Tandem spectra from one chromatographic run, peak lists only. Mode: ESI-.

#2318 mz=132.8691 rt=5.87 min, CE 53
mz | I(rel)
---: | ---:
60.960 | 268
78.881 | 282
111.910 | 239
132.869 | 999

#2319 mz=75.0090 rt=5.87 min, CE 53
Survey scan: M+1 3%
mz | I(rel)
---: | ---:
62.444 | 234
69.874 | 255
75.009 | 999

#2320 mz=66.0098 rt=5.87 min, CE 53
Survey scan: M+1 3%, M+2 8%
mz | I(rel)
---: | ---:
51.186 | 34
51.444 | 33
66.010 | 999

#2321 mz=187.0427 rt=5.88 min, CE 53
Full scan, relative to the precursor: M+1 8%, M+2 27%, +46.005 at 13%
mz | I(rel)
---: | ---:
54.989 | 199
115.022 | 999
122.996 | 245
136.101 | 247
187.043 | 912

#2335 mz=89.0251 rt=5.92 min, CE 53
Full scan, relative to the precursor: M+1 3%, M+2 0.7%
mz | I(rel)
---: | ---:
71.014 | 28
87.010 | 18
89.025 | 999

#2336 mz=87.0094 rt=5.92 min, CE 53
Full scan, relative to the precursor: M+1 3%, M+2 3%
mz | I(rel)
---: | ---:
55.458 | 183
59.013 | 252
87.010 | 999

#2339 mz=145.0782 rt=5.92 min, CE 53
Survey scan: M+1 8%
mz | I(rel)
---: | ---:
56.990 | 58
82.093 | 63
84.039 | 50
145.078 | 999

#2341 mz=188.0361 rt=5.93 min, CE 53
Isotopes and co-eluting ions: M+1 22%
mz | I(rel)
---: | ---:
54.379 | 49
70.542 | 54
95.187 | 54
116.053 | 70
144.047 | 999
176.648 | 68
188.034 | 60

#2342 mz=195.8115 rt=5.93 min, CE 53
mz | I(rel)
---: | ---:
64.501 | 181
72.465 | 183
73.265 | 210
77.116 | 203
84.357 | 181
95.705 | 192
160.843 | 999
163.329 | 268
168.325 | 200
195.812 | 350

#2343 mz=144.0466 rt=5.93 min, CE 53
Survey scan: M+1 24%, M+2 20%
mz | I(rel)
---: | ---:
57.742 | 105
64.535 | 104
83.618 | 114
86.591 | 102
90.980 | 123
99.590 | 114
144.047 | 999

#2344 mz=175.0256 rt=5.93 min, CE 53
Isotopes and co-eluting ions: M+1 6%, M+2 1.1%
mz | I(rel)
---: | ---:
87.010 | 999
110.012 | 728
115.060 | 674
148.432 | 700

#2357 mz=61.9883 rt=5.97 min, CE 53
mz | I(rel)
---: | ---:
61.988 | 999

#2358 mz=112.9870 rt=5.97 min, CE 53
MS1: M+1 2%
mz | I(rel)
---: | ---:
68.996 | 999
77.924 | 58
102.960 | 49

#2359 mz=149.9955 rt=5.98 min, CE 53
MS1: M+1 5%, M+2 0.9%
mz | I(rel)
---: | ---:
91.974 | 528
106.006 | 726
113.065 | 366
149.996 | 999

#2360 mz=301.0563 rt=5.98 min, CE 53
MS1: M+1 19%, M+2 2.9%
mz | I(rel)
---: | ---:
59.014 | 999
71.014 | 689
91.974 | 560
162.020 | 387
186.858 | 451
225.825 | 474
241.263 | 439
301.056 | 858

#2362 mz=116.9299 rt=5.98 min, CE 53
mz | I(rel)
---: | ---:
73.030 | 325
83.067 | 153
91.977 | 248
99.927 | 999
116.930 | 549

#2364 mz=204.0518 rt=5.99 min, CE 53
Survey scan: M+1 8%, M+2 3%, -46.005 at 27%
mz | I(rel)
---: | ---:
53.032 | 431
59.969 | 438
72.094 | 432
82.087 | 448
88.041 | 999

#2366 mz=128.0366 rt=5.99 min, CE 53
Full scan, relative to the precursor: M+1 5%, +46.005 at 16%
mz | I(rel)
---: | ---:
50.268 | 400
70.361 | 417
89.068 | 346
91.976 | 382
94.576 | 373
95.455 | 342
113.510 | 442
128.037 | 999

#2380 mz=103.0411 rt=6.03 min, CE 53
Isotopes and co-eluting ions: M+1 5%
mz | I(rel)
---: | ---:
57.034 | 927
59.014 | 536
73.030 | 448
103.041 | 999

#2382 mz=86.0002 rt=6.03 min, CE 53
mz | I(rel)
---: | ---:
56.839 | 151
86.000 | 999

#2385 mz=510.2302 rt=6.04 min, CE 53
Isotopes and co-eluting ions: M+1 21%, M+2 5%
mz | I(rel)
---: | ---:
58.942 | 628
79.958 | 999
84.046 | 903
113.088 | 757
241.990 | 817
412.751 | 968

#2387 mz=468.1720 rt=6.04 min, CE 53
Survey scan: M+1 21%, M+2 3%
mz | I(rel)
---: | ---:
71.063 | 439
81.870 | 520
86.914 | 512
91.974 | 999
120.979 | 587
122.924 | 515
164.922 | 670
248.765 | 593

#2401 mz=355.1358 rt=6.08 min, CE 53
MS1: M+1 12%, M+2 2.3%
mz | I(rel)
---: | ---:
61.988 | 999
109.105 | 55
214.138 | 58
220.901 | 52

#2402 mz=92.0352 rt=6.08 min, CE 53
mz | I(rel)
---: | ---:
51.748 | 137
52.708 | 138
53.378 | 145
56.708 | 113
70.503 | 181
83.258 | 151
86.144 | 143
92.035 | 999

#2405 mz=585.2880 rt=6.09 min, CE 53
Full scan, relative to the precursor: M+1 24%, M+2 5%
mz | I(rel)
---: | ---:
55.136 | 441
57.699 | 444
63.172 | 459
63.801 | 460
65.678 | 422
65.777 | 539
70.528 | 471
79.925 | 481
83.495 | 613
138.733 | 693
150.218 | 502
161.561 | 587
198.365 | 593
209.714 | 608
293.144 | 999
543.691 | 622

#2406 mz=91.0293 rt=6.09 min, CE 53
mz | I(rel)
---: | ---:
61.125 | 259
62.213 | 285
62.595 | 259
75.261 | 268
84.193 | 271
91.030 | 999

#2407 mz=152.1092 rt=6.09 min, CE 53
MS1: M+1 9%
mz | I(rel)
---: | ---:
74.882 | 564
91.971 | 999
91.976 | 998
104.907 | 767
109.055 | 857

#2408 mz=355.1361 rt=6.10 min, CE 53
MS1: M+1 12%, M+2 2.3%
mz | I(rel)
---: | ---:
61.988 | 999
91.977 | 355
100.024 | 234
118.904 | 220
134.148 | 250

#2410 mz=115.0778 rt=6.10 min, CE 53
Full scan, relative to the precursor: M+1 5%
mz | I(rel)
---: | ---:
82.690 | 999
87.711 | 845
87.808 | 903
103.207 | 806

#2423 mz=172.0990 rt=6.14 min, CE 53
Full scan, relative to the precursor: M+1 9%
mz | I(rel)
---: | ---:
71.014 | 331
91.976 | 255
99.926 | 212
110.099 | 927
113.079 | 225
115.078 | 999

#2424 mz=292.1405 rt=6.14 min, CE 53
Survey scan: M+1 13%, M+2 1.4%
mz | I(rel)
---: | ---:
59.014 | 999
85.052 | 333
96.961 | 490
110.099 | 448
111.102 | 743
153.113 | 528
157.099 | 281
160.199 | 314
172.099 | 626
173.103 | 936

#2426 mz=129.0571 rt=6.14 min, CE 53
mz | I(rel)
---: | ---:
70.027 | 471
84.944 | 999
91.974 | 853
123.860 | 640

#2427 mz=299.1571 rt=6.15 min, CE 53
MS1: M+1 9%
mz | I(rel)
---: | ---:
59.014 | 448
116.113 | 786
137.106 | 392
179.116 | 999

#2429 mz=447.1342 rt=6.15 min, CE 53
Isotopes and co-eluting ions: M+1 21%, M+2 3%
mz | I(rel)
---: | ---:
62.932 | 35
78.959 | 999
143.126 | 42
149.002 | 162
218.094 | 41
447.135 | 360

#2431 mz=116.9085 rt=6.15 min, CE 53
mz | I(rel)
---: | ---:
71.051 | 203
73.030 | 401
80.935 | 163
99.927 | 999

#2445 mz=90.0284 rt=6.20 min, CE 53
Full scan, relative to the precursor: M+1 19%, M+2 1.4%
mz | I(rel)
---: | ---:
58.859 | 34
64.075 | 37
77.374 | 38
79.238 | 42
81.015 | 42
90.028 | 999

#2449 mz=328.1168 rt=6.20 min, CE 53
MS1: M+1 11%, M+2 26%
mz | I(rel)
---: | ---:
83.469 | 935
84.762 | 760
102.042 | 798
111.578 | 768
130.580 | 923
174.237 | 999
242.511 | 888

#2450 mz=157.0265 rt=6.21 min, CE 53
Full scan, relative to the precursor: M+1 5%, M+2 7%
mz | I(rel)
---: | ---:
58.046 | 569
69.035 | 604
70.030 | 935
113.038 | 999
134.943 | 624
157.027 | 694

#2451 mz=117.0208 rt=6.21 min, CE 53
mz | I(rel)
---: | ---:
54.063 | 113
73.030 | 512
91.976 | 140
99.927 | 999
106.007 | 141

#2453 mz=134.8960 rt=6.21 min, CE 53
mz | I(rel)
---: | ---:
78.919 | 247
91.977 | 337
99.927 | 522
134.896 | 999

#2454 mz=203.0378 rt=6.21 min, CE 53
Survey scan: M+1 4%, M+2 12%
mz | I(rel)
---: | ---:
50.936 | 125
115.022 | 999
187.008 | 151
203.037 | 553

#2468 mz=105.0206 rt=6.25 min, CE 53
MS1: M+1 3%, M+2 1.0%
mz | I(rel)
---: | ---:
59.014 | 181
72.993 | 436
75.009 | 315
105.021 | 999

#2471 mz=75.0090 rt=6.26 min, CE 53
mz | I(rel)
---: | ---:
53.033 | 161
53.919 | 160
72.024 | 146
75.009 | 999

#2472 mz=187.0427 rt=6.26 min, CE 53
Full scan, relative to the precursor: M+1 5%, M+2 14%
mz | I(rel)
---: | ---:
53.172 | 85
59.124 | 83
65.351 | 87
67.613 | 91
68.403 | 83
80.198 | 95
81.307 | 96
115.022 | 999
187.043 | 749

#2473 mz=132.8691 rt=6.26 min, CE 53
mz | I(rel)
---: | ---:
57.035 | 258
71.014 | 453
91.975 | 380
132.869 | 999

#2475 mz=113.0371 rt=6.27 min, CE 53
mz | I(rel)
---: | ---:
65.952 | 93
68.996 | 999
80.047 | 91
113.037 | 694

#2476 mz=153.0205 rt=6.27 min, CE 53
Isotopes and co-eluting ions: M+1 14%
mz | I(rel)
---: | ---:
57.169 | 157
67.892 | 152
79.466 | 168
108.023 | 321
109.031 | 999
115.528 | 196

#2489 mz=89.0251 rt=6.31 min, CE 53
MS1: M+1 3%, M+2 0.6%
mz | I(rel)
---: | ---:
71.014 | 21
87.009 | 14
89.025 | 999

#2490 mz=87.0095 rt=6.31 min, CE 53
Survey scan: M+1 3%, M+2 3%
mz | I(rel)
---: | ---:
55.013 | 104
59.014 | 130
74.095 | 106
87.009 | 999

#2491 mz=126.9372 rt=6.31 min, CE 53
mz | I(rel)
---: | ---:
51.723 | 153
54.196 | 181
65.114 | 200
68.215 | 186
68.384 | 166
70.681 | 163
82.947 | 999
98.351 | 203
123.956 | 249
124.766 | 208

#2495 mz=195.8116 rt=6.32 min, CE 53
mz | I(rel)
---: | ---:
64.458 | 191
81.675 | 220
120.649 | 213
126.344 | 205
160.843 | 999
173.364 | 233
179.033 | 203
195.812 | 480

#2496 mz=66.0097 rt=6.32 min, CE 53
mz | I(rel)
---: | ---:
50.548 | 35
51.030 | 32
66.010 | 999

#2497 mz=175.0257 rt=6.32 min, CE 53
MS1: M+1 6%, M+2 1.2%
mz | I(rel)
---: | ---:
54.085 | 507
87.009 | 648
88.013 | 999
91.976 | 693
102.887 | 603
122.025 | 601

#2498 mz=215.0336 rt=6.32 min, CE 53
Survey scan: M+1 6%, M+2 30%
mz | I(rel)
---: | ---:
57.198 | 678
91.975 | 999
96.685 | 837
102.750 | 857
110.755 | 850
121.552 | 957

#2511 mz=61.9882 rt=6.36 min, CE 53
mz | I(rel)
---: | ---:
61.988 | 999

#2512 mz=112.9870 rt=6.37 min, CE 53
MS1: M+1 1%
mz | I(rel)
---: | ---:
57.002 | 50
68.996 | 999
73.961 | 55

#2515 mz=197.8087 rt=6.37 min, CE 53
mz | I(rel)
---: | ---:
91.975 | 253
160.842 | 209
162.841 | 999
197.809 | 250

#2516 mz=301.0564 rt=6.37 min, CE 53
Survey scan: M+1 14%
mz | I(rel)
---: | ---:
52.421 | 603
59.874 | 559
88.605 | 639
89.457 | 728
97.304 | 829
130.771 | 796
216.739 | 744
292.371 | 904
301.057 | 999

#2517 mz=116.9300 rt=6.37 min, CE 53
mz | I(rel)
---: | ---:
73.030 | 587
91.994 | 219
99.927 | 999
116.930 | 982

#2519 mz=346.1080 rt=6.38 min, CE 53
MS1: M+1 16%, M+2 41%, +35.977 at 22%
mz | I(rel)
---: | ---:
90.112 | 422
91.975 | 436
99.128 | 358
104.865 | 410
346.108 | 999

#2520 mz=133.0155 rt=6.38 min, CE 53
mz | I(rel)
---: | ---:
54.945 | 359
71.014 | 382
111.042 | 391
115.005 | 999

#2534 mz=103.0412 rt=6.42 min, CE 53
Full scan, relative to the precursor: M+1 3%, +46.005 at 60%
mz | I(rel)
---: | ---:
57.034 | 934
59.014 | 999
91.976 | 973
103.041 | 969

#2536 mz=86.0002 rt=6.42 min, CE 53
mz | I(rel)
---: | ---:
50.159 | 207
55.378 | 202
71.777 | 256
81.456 | 282
82.348 | 234
86.000 | 999

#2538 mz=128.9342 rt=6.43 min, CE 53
mz | I(rel)
---: | ---:
60.521 | 490
60.786 | 554
84.943 | 800
91.972 | 999
91.977 | 811

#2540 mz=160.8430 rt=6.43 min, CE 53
mz | I(rel)
---: | ---:
74.892 | 202
109.169 | 231
112.778 | 214
160.844 | 999

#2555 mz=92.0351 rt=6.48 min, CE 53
mz | I(rel)
---: | ---:
51.577 | 82
55.947 | 101
65.226 | 94
92.035 | 999

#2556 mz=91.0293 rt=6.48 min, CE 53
mz | I(rel)
---: | ---:
50.017 | 251
52.851 | 272
56.367 | 237
56.630 | 236
59.441 | 279
60.031 | 279
61.592 | 271
91.030 | 999

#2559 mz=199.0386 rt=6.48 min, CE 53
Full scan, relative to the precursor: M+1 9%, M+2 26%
mz | I(rel)
---: | ---:
57.028 | 379
70.206 | 374
87.478 | 419
88.554 | 548
91.972 | 553
91.977 | 999
93.393 | 376
127.199 | 427
144.638 | 432

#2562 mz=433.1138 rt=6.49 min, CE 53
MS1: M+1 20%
mz | I(rel)
---: | ---:
60.030 | 313
257.080 | 425
353.202 | 419
433.115 | 999

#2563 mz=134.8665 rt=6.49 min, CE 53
mz | I(rel)
---: | ---:
62.058 | 130
91.108 | 146
93.113 | 139
99.927 | 409
134.867 | 999

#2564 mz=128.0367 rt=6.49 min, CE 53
mz | I(rel)
---: | ---:
56.341 | 480
71.297 | 435
80.484 | 479
80.662 | 428
114.665 | 460
128.037 | 999

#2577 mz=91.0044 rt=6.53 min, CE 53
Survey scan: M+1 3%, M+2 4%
mz | I(rel)
---: | ---:
56.639 | 999

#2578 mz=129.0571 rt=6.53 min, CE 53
mz | I(rel)
---: | ---:
53.044 | 342
63.253 | 360
84.944 | 999
94.421 | 391
117.193 | 352
123.421 | 389
126.570 | 394

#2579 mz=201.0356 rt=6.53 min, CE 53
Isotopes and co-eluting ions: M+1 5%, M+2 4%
mz | I(rel)
---: | ---:
62.719 | 712
84.940 | 759
87.800 | 919
91.976 | 999
106.350 | 808
128.194 | 778
165.623 | 799

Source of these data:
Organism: Rattus norvegicus
MS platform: Thermo Q Exactive Orbitrap
Study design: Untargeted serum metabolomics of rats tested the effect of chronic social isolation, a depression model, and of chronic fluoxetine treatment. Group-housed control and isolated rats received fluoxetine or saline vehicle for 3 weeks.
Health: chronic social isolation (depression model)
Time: 3 weeks treatment
Material: serum
Dose: 15 mg/kg/day
Treatment: fluoxetine
Title: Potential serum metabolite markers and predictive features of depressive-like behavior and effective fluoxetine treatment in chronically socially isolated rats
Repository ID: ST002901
